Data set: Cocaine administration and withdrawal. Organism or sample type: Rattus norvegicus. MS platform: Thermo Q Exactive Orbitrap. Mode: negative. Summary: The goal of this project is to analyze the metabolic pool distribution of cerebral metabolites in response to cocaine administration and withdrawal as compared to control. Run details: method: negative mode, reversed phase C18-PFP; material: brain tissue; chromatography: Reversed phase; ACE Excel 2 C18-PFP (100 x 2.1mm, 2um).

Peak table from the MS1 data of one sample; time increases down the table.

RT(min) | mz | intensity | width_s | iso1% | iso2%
5.17 | 927.2 | 2.7e4 | 3 | - | -
5.17 | 416.2 | 2.3e4 | 4 | - | -
5.17 | 343.3 | 2.1e4 | 1 | - | -
5.17 | 414.8 | 1.9e4 | 4 | - | -
5.17 | 471.7 | 1.8e4 | 1 | - | -
5.17 | 486.7 | 1.7e4 | 2 | - | -
5.17 | 802.5 | 1.7e4 | 3 | - | -
5.17 | 489.4 | 1.6e4 | 3 | - | -
5.17 | 367.3 | 1.6e4 | 2 | - | -
5.17 | 823.9 | 1.5e4 | 3 | - | -
5.17 | 363.3 | 1.5e4 | 3 | - | -
5.17 | 929.2 | 1.5e4 | 3 | 72 | -
5.17 | 836.6 | 1.5e4 | 3 | - | -
5.17 | 377.1 | 1.4e4 | 1 | - | -
5.17 | 579.3 | 1.3e4 | 2 | 51 | -
5.17 | 466.4 | 1.3e4 | 2 | - | -
5.17 | 768.9 | 1.3e4 | 3 | - | -
5.17 | 433.3 | 1.2e4 | 1 | - | -
5.17 | 898.0 | 1.2e4 | 2 | - | -
5.17 | 720.5 | 1.2e4 | 3 | - | -
5.17 | 357.6 | 1.1e4 | 2 | - | -
5.17 | 741.2 | 1.1e4 | 5 | - | -
5.17 | 358.3 | 1.1e4 | 1 | - | -
5.17 | 781.6 | 1.1e4 | 1 | - | -
5.17 | 229.2 | 1.1e4 | 5 | - | -
5.17 | 852.2 | 1.1e4 | 2 | - | -
5.17 | 826.4 | 1.0e4 | 2 | - | -
5.17 | 379.1 | 1.0e4 | 7 | - | -
5.17 | 735.2 | 9.6e3 | 5 | - | -
5.17 | 757.6 | 9.3e3 | 3 | - | -
5.17 | 467.4 | 8.7e3 | 4 | 36 | -
5.17 | 749.4 | 6.7e3 | 3 | - | -
5.17 | 799.6 | 5.9e3 | 2 | - | -
5.17 | 787.7 | 5.8e3 | 4 | - | -
5.17 | 893.3 | 5.6e3 | 4 | - | -
5.17 | 339.4 | 2.2e4 | 10 | - | -
5.17 | 203.2 | 1.5e4 | 2 | - | -
5.17 | 453.3 | 1.2e4 | 6 | - | -
5.17 | 409.3 | 1.1e4 | 4 | 44 | -
5.17 | 115.0 | 1.1e4 | 4 | - | -
